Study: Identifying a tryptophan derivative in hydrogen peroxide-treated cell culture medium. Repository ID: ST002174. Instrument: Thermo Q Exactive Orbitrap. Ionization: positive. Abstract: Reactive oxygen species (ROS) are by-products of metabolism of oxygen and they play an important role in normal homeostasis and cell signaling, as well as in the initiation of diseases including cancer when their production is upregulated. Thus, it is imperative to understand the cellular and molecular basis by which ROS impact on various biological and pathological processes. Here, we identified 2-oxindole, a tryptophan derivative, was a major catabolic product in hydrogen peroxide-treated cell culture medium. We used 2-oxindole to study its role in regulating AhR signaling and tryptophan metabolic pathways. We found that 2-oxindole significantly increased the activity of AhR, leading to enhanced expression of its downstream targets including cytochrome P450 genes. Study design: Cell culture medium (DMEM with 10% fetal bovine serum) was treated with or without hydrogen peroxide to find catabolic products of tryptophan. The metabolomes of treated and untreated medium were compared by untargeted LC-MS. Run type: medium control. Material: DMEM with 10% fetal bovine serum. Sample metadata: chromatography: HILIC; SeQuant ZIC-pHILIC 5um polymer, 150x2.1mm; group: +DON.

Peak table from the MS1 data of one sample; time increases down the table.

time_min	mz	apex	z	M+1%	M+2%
7.84	343.1884	1.2e5	-	-	-
7.84	257.0733	1.1e5	-	-	-
7.84	262.1274	9.5e4	-	-	-
7.84	132.0467	8.3e4	-	-	-
7.84	194.1533	4.7e4	-	-	-
7.84	82.0657	4.2e4	-	-	-
7.84	103.9556	3.9e4	-	-	-
7.84	318.2992	3.3e4	-	-	-
7.84	128.0820	3.0e4	-	-	-
7.86	132.1842	1.7e5	3	15	-
7.86	139.2079	1.2e5	-	-	-
7.86	350.2056	8.6e4	-	-	-
7.86	118.1561	7.3e4	-	-	-
7.86	119.0833	7.2e4	-	-	-
7.86	106.0499	6.8e4	-	-	-
7.86	118.0161	6.4e4	-	-	-
7.86	132.0198	6.3e4	-	-	-
7.86	92.1586	5.7e4	-	-	-
7.86	367.1486	4.6e4	-	-	-
7.88	302.1199	2.8e5	-	-	-
7.88	86.1110	2.5e5	-	-	-
7.88	176.0651	7.5e4	-	-	-
7.88	86.0533	5.9e4	-	-	-
7.88	213.0931	5.5e4	-	-	-
7.88	183.0824	5.2e4	-	-	-
7.88	212.2624	3.7e4	-	-	-
7.91	197.1640	1.2e5	-	-	-
7.91	153.0707	5.6e4	-	-	-
7.91	461.6314	3.7e4	-	-	-
7.91	209.0680	3.2e4	-	-	-
7.93	127.0727	1.6e5	-	-	-
7.93	117.1025	5.7e4	-	-	-
7.93	115.0867	4.4e4	-	-	-
7.96	150.0243	3.1e5	1	10	-
7.96	279.1582	3.1e4	-	-	-
7.98	150.0909	3.7e5	-	-	-
7.98	138.0772	1.9e5	-	-	-
7.98	301.0919	1.6e5	1	27	-
7.98	133.0590	7.5e4	-	-	-
7.98	109.0839	6.0e4	-	-	-
7.98	213.0934	4.9e4	-	-	-
7.98	155.1031	4.2e4	-	-	-
7.98	158.1032	4.2e4	-	-	-
7.98	248.0943	3.2e4	-	-	-
8.01	91.0402	3.9e5	-	-	-
8.01	157.0644	1.3e5	-	-	-
8.01	235.0795	8.5e4	-	-	-
8.01	156.1424	8.0e4	-	-	-
8.01	144.1016	7.5e4	-	-	-
8.01	156.0006	7.0e4	-	-	-
8.01	151.0552	6.7e4	-	-	-
8.01	172.0398	5.7e4	-	-	-
8.01	89.0423	5.6e4	-	-	-
8.01	156.2130	5.5e4	-	-	-
8.01	236.1135	5.1e4	-	-	-
8.01	252.1011	4.6e4	-	-	-
8.01	202.1179	4.6e4	-	-	-
8.01	172.0665	4.4e4	-	-	-
8.01	411.1224	4.0e4	-	-	-
8.01	228.0346	3.7e4	-	-	-
8.01	219.0672	3.6e4	-	-	-
8.01	166.9797	3.6e4	-	-	-
8.01	628.3316	3.6e4	-	-	-
8.01	316.2836	3.5e4	-	-	-
8.01	377.0812	3.3e4	-	-	-
8.01	279.2575	3.2e4	-	-	-
8.01	261.0178	3.2e4	-	-	-
8.01	444.4032	3.1e4	-	-	-
8.01	149.9913	3.1e4	-	-	-
8.01	155.8360	3.0e4	-	-	-
8.04	200.0353	3.6e5	-	-	-
8.04	102.0553	3.0e5	-	-	-
8.04	212.0379	2.0e5	-	-	-
8.04	151.0576	1.9e5	-	-	-
8.04	308.1336	1.8e5	-	-	-
8.04	148.0601	1.8e5	-	-	-
8.04	178.0535	1.5e5	-	-	-
8.04	108.0603	1.4e5	-	-	-
8.04	367.1587	1.3e5	-	-	-
8.04	159.0915	1.1e5	-	-	-
8.04	87.0268	1.1e5	-	-	-
8.04	194.0215	1.1e5	-	-	-
8.04	166.1070	1.0e5	-	-	-
8.04	154.0720	8.6e4	-	-	-
8.04	205.0435	8.5e4	-	-	-
8.04	157.0782	7.8e4	-	-	-
8.04	469.2756	6.4e4	-	-	-
8.04	132.0808	6.4e4	-	-	-
8.04	259.0196	6.4e4	-	-	-
8.04	184.0712	6.2e4	-	-	-
8.04	158.0316	6.1e4	-	-	-
8.04	276.0712	5.4e4	-	-	-
8.04	227.0631	5.3e4	-	-	-
8.04	160.1078	4.9e4	-	-	-
8.04	188.0234	4.9e4	-	-	-
8.04	260.0936	3.9e4	-	-	-
8.04	188.1387	3.8e4	-	-	-
8.04	139.0407	3.6e4	-	-	-
8.04	167.1059	3.5e4	-	-	-
8.04	147.9835	3.2e4	-	-	-
